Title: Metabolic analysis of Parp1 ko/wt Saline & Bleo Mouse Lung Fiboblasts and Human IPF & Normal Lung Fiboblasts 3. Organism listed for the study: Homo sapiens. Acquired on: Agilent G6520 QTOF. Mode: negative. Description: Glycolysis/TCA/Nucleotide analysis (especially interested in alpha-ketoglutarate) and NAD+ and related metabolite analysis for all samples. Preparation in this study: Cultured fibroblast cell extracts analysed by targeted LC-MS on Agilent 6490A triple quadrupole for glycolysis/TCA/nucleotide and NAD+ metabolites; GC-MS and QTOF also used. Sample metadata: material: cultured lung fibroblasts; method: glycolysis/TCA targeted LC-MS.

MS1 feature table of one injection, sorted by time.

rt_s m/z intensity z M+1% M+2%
289 319.231 1.2e3 - - -
289 212.087 1.2e3 - - -
289 132.091 9.5e2 - - -
290 240.077 1.5e3 - - -
290 325.181 1.2e3 - - -
290 208.071 1.2e3 - - -
290 256.380 7.6e2 - - -
290 345.243 6.6e2 - - -
291 283.415 7.2e2 - - -
292 169.067 9.1e2 - - -
292 387.014 6.0e2 - - -
293 157.036 1.6e3 - - -
293 181.062 1.2e3 - - -
293 387.178 6.9e2 - - -
294 125.022 6.9e2 - - -
294 449.322 6.9e2 - - -
294 349.205 6.7e2 - - -
295 532.277 1.2e3 - - -
295 259.097 7.6e2 - - -
295 342.163 6.5e2 - - -
295 844.544 6.4e2 - - -
295 749.519 6.4e2 - - -
295 286.104 5.8e2 - - -
296 433.323 1.1e3 1 33 -
296 297.146 8.1e2 - - -
296 85.029 7.0e2 - - -
297 150.053 1.5e3 - - -
297 351.216 1.3e3 - - -
297 212.085 9.6e2 - - -
297 187.098 7.8e2 - - -
297 221.071 5.8e2 - - -
298 330.249 6.4e2 - - -
300 558.290 1.2e3 - - -
300 293.182 1.2e3 - - -
300 1031.015 1.1e3 - - -
300 298.999 9.6e2 - - -
300 117.017 8.3e2 - - -
300 271.088 8.0e2 - - -
300 340.992 5.8e2 - - -
301 218.029 8.6e2 - - -
301 209.072 6.2e2 - - -
302 559.301 1.3e3 1 32 -
302 357.929 8.3e2 - - -
303 511.300 1.3e3 - - -
303 796.020 8.9e2 - - -
303 305.023 8.1e2 - - -
303 982.304 6.6e2 - - -
303 342.156 6.1e2 - - -
304 447.131 1.3e3 1 27 -
304 532.274 1.3e3 - - -
304 325.185 9.4e2 - - -
304 189.006 7.1e2 - - -
305 239.202 1.5e3 - - -
305 335.228 8.4e2 - - -
306 319.226 1.6e3 - - -
306 280.977 5.8e2 - - -
307 115.074 1.5e3 - - -
307 251.199 1.3e3 - - -
307 387.175 7.4e2 - - -
307 280.237 7.1e2 - - -
308 483.177 1.8e3 - - -
308 533.286 1.6e3 1 36 -
308 329.244 1.1e3 - - -
308 223.168 7.1e2 - - -
309 299.003 8.7e2 - - -
309 151.054 7.3e2 - - -
309 380.993 6.6e2 - - -
310 221.013 8.7e2 - - -
310 123.045 7.7e2 - - -
310 244.067 7.2e2 - - -
311 153.033 9.2e2 - - -
311 172.985 8.7e2 - - -
311 125.023 8.6e2 - - -
311 265.151 5.9e2 - - -
312 297.146 1.4e3 - - -
312 177.040 6.9e2 - - -
312 259.099 6.7e2 - - -
312 271.084 6.2e2 - - -
312 484.274 6.0e2 - - -
312 171.005 5.9e2 - - -
313 208.071 1.0e3 - - -
313 214.188 7.7e2 - - -
313 146.081 7.0e2 - - -
313 215.167 7.0e2 - - -
313 187.010 6.7e2 - - -
314 529.253 1.1e3 - - -
314 239.198 9.5e2 - - -
314 255.378 5.9e2 - - -
315 325.182 6.6e2 - - -
315 1006.978 5.8e2 - - -
315 469.943 5.8e2 - - -
316 297.241 1.0e3 - - -
316 154.946 8.5e2 - - -
316 293.073 6.9e2 - - -
316 200.172 6.6e2 - - -
317 115.068 1.0e3 - - -
317 235.176 9.8e2 - - -
317 257.231 7.4e2 - - -
317 259.096 7.0e2 - - -
317 295.149 5.8e2 - - -
318 299.000 1.2e3 - - -
319 267.232 6.8e2 - - -
319 169.072 6.6e2 - - -
319 335.228 6.0e2 - - -
320 481.962 6.3e2 - - -
321 483.272 1.6e3 - - -
321 115.071 1.4e3 - - -
321 354.051 1.3e3 - - -
321 513.208 9.6e2 - - -
321 174.989 7.2e2 - - -
321 994.029 6.9e2 - - -
321 337.231 6.4e2 - - -
321 181.007 6.0e2 - - -
322 117.074 1.9e3 - - -
322 310.138 1.6e3 - - -
322 311.166 1.4e3 - - -
322 775.546 8.4e2 - - -
323 529.256 9.0e2 - - -
324 294.112 1.2e3 - - -
324 177.037 9.6e2 - - -
324 223.171 8.4e2 - - -
324 150.933 7.8e2 - - -
324 241.084 7.0e2 - - -
325 317.119 8.3e2 - - -
325 675.212 7.4e2 - - -
326 123.045 6.3e2 - - -
326 242.173 6.3e2 - - -
327 183.004 1.1e3 - - -
327 277.023 8.6e2 - - -
327 295.228 6.4e2 - - -
327 492.041 6.1e2 - - -
328 421.113 1.5e3 1 43 -
328 242.218 7.4e2 - - -
328 329.244 6.9e2 - - -
329 367.105 1.3e3 - - -
329 136.017 1.2e3 - - -
329 235.179 1.0e3 - - -
329 476.068 7.4e2 - - -
329 150.044 6.6e2 - - -
329 417.073 5.8e2 - - -
330 296.134 1.8e3 - - -
330 147.042 9.9e2 - - -
330 136.891 7.4e2 - - -
330 593.974 6.9e2 - - -
330 112.985 5.9e2 - - -
331 481.257 1.5e3 - - -
331 693.970 1.0e3 - - -
331 387.168 7.5e2 - - -
331 209.069 5.8e2 - - -
332 221.014 9.3e2 - - -
333 300.259 8.3e2 - - -
333 225.074 6.8e2 - - -
334 218.031 1.0e3 - - -
334 282.248 7.1e2 - - -
334 277.031 6.7e2 - - -
335 309.173 7.0e2 - - -
335 371.062 6.4e2 - - -
336 344.138 9.9e2 - - -
336 153.028 6.4e2 - - -
337 117.014 6.3e2 - - -
337 267.155 5.9e2 - - -
338 305.241 6.7e2 - - -
338 171.005 6.7e2 - - -
338 271.086 6.6e2 - - -
339 151.044 1.2e3 - - -
339 1046.009 8.6e2 1 41 -
339 242.217 7.1e2 - - -
339 347.007 6.8e2 - - -
339 286.104 5.8e2 - - -
339 858.980 5.8e2 - - -
340 344.134 1.5e3 - - -
340 223.022 9.0e2 - - -
340 748.523 8.8e2 - - -
340 773.531 7.4e2 - - -
341 305.019 9.7e2 - - -
341 277.024 9.5e2 - - -
341 305.247 8.5e2 - - -
341 399.112 7.0e2 - - -
342 215.163 9.8e2 - - -
342 89.024 6.3e2 - - -
342 351.217 6.1e2 - - -
342 593.978 5.8e2 - - -
343 172.958 1.6e3 - - -
343 179.176 1.0e3 - - -
344 243.067 1.8e3 1 19 -
344 185.154 1.8e3 - - -
344 282.084 1.4e3 - - -
344 209.072 7.5e2 - - -
344 345.132 6.7e2 - - -
346 223.019 9.9e2 - - -
346 200.172 8.4e2 - - -
346 164.188 7.1e2 - - -
347 152.933 6.6e2 - - -
349 242.174 9.0e2 - - -
349 235.176 8.9e2 - - -
349 150.936 6.3e2 - - -
349 242.215 6.0e2 - - -
349 146.079 5.9e2 - - -
350 149.042 6.3e2 - - -
350 265.150 6.3e2 - - -
351 151.043 8.9e2 - - -
352 294.113 1.1e3 - - -
352 766.532 8.5e2 1 67 -
353 299.253 1.0e3 - - -
353 482.285 5.8e2 - - -
354 235.181 7.5e2 - - -
355 968.998 7.8e2 - - -
355 259.099 6.6e2 - - -
355 242.219 6.5e2 - - -
355 189.007 5.9e2 - - -
356 383.144 8.9e2 - - -
356 274.051 7.1e2 - - -
356 417.074 6.4e2 - - -
358 177.040 7.5e2 - - -
359 347.010 9.4e2 - - -
359 235.177 8.5e2 - - -
359 271.227 7.4e2 - - -
360 172.956 1.5e3 - - -
360 213.182 1.1e3 - - -
360 181.064 7.2e2 - - -
361 164.187 7.7e2 - - -
361 244.136 6.1e2 - - -
362 174.991 8.6e2 - - -
362 345.138 6.7e2 - - -
363 757.979 7.1e2 - - -
363 299.203 6.4e2 - - -
364 693.971 1.2e3 1 25 -
364 593.977 1.1e3 - - -
364 298.999 1.1e3 - - -
364 357.930 1.0e3 - - -
364 481.962 9.9e2 - - -
364 209.071 7.6e2 - - -
364 1092.133 6.6e2 - - -
364 1005.006 6.5e2 - - -
364 866.005 6.2e2 - - -
365 305.018 1.0e3 - - -
365 383.146 9.4e2 - - -
365 171.101 8.6e2 - - -
365 223.021 7.2e2 - - -
365 142.020 5.8e2 - - -
366 296.131 6.3e2 - - -
366 265.147 6.2e2 - - -
367 121.033 1.2e3 - - -
367 242.173 8.7e2 - - -
367 317.115 8.5e2 - - -
368 243.076 9.9e2 - - -
368 150.040 8.9e2 - - -
368 734.534 6.2e2 - - -
369 215.166 6.2e2 - - -
370 294.177 8.0e2 - - -
370 149.046 6.8e2 - - -
371 305.062 6.0e2 - - -
372 734.525 6.0e2 - - -
373 340.994 6.4e2 - - -
374 982.431 6.2e2 - - -
375 222.029 6.4e2 - - -
375 166.078 6.2e2 - - -
375 423.094 6.2e2 - - -
376 208.071 1.1e3 - - -
376 164.187 8.4e2 - - -
376 344.131 8.2e2 - - -
376 136.890 8.1e2 - - -
376 417.069 7.6e2 - - -
376 211.065 7.0e2 - - -
376 152.930 6.5e2 - - -
376 118.975 6.5e2 - - -
377 235.181 7.2e2 - - -
377 171.009 6.1e2 - - -
377 177.037 6.1e2 - - -
377 481.967 6.1e2 - - -
378 253.126 8.1e2 - - -
378 149.044 7.2e2 - - -
378 271.085 6.1e2 - - -
379 129.090 1.0e3 - - -
379 213.183 7.4e2 - - -
380 242.174 9.7e2 - - -
380 254.218 6.4e2 - - -
380 325.015 5.9e2 - - -
380 277.035 5.7e2 - - -
381 725.523 6.3e2 - - -
381 709.942 5.9e2 - - -
383 185.155 1.4e3 - - -
383 279.232 1.0e3 - - -
383 161.043 9.3e2 - - -
383 253.133 6.7e2 - - -
384 235.178 8.0e2 - - -
384 208.068 7.7e2 - - -
384 213.960 7.1e2 - - -
385 1031.015 1.0e3 - - -
385 146.078 6.0e2 - - -
386 259.097 6.9e2 - - -
386 271.227 6.2e2 - - -
387 262.058 6.7e2 - - -
388 208.072 9.7e2 - - -
389 152.933 9.7e2 - - -
389 293.074 9.1e2 - - -
389 223.022 8.8e2 - - -
389 242.215 6.6e2 - - -
389 305.244 5.9e2 - - -
391 766.535 1.0e3 - - -
391 208.934 6.8e2 - - -
392 92.927 8.4e2 - - -
392 129.093 7.4e2 - - -
392 177.039 7.1e2 - - -
392 734.531 6.0e2 - - -
393 193.054 1.6e3 - - -
393 377.085 1.4e3 - - -
393 176.988 1.1e3 - - -
393 325.011 6.5e2 - - -
393 325.179 6.2e2 - - -
393 419.109 5.7e2 - - -
394 171.100 1.1e3 - - -
394 180.053 8.9e2 - - -
394 213.963 8.9e2 - - -
394 158.125 7.9e2 - - -
394 166.078 6.1e2 - - -
394 286.103 5.9e2 - - -
395 265.146 6.9e2 - - -
396 339.029 7.9e2 - - -
396 185.026 6.8e2 - - -
396 345.139 6.6e2 - - -
397 149.043 6.6e2 - - -
397 151.051 6.4e2 - - -
398 136.890 8.4e2 - - -
398 1034.992 6.9e2 - - -
399 154.946 1.0e3 - - -
401 317.116 1.0e3 - - -
401 969.007 7.4e2 - - -
402 193.054 1.7e3 - - -
402 274.052 1.0e3 - - -
402 171.007 9.2e2 - - -
402 469.945 8.1e2 - - -
403 828.984 6.9e2 - - -
404 293.074 1.1e3 - - -
404 271.082 7.4e2 - - -
404 223.024 6.0e2 - - -
404 262.061 6.0e2 - - -
405 281.250 1.9e3 - - -
405 116.972 1.6e3 - - -
405 305.022 1.4e3 - - -
405 185.154 1.1e3 - - -
405 248.040 1.1e3 - - -
405 269.244 8.5e2 - - -
405 311.168 7.7e2 - - -
405 481.965 6.2e2 - - -
406 572.478 7.4e2 - - -
406 223.019 6.2e2 - - -
406 897.024 5.9e2 - - -
407 325.017 7.7e2 - - -
408 158.127 8.3e2 - - -
408 357.934 7.7e2 - - -
408 357.222 6.8e2 - - -
408 387.019 5.8e2 - - -
410 242.173 8.5e2 - - -
410 150.040 7.1e2 - - -
411 318.082 6.5e2 - - -
411 709.937 5.9e2 - - -
414 305.019 8.6e2 - - -
414 984.993 5.8e2 - - -
415 129.090 8.5e2 - - -
416 345.138 9.4e2 - - -
416 325.015 6.1e2 - - -
416 189.007 6.0e2 - - -
417 235.180 9.7e2 - - -
417 150.933 8.7e2 - - -
417 185.026 7.2e2 - - -
417 924.048 6.2e2 - - -
418 693.970 1.1e3 - - -
418 417.077 6.5e2 - - -
419 603.956 8.3e2 - - -
419 149.046 6.8e2 - - -
420 227.201 1.9e3 - - -
420 121.031 1.5e3 - - -
420 116.973 1.3e3 - - -
420 263.052 1.2e3 - - -
420 305.023 9.7e2 - - -
420 136.890 7.8e2 - - -
420 709.941 6.3e2 - - -
420 271.088 5.8e2 - - -
421 177.038 6.5e2 - - -
422 121.034 1.2e3 - - -
422 183.006 8.7e2 - - -
422 142.019 7.7e2 - - -
422 289.105 6.4e2 - - -
423 239.080 1.1e3 - - -
423 339.029 7.7e2 - - -
423 767.541 5.9e2 - - -
424 209.069 7.9e2 - - -
424 357.933 6.2e2 - - -
425 248.043 1.2e3 - - -
425 593.976 7.3e2 - - -
427 208.070 1.3e3 - - -
427 116.971 1.0e3 - - -
427 138.017 6.4e2 - - -
427 152.934 5.8e2 - - -
428 199.006 8.6e2 - - -
428 773.532 6.5e2 - - -
429 150.932 8.4e2 - - -
429 185.153 8.2e2 - - -
429 341.000 6.3e2 - - -
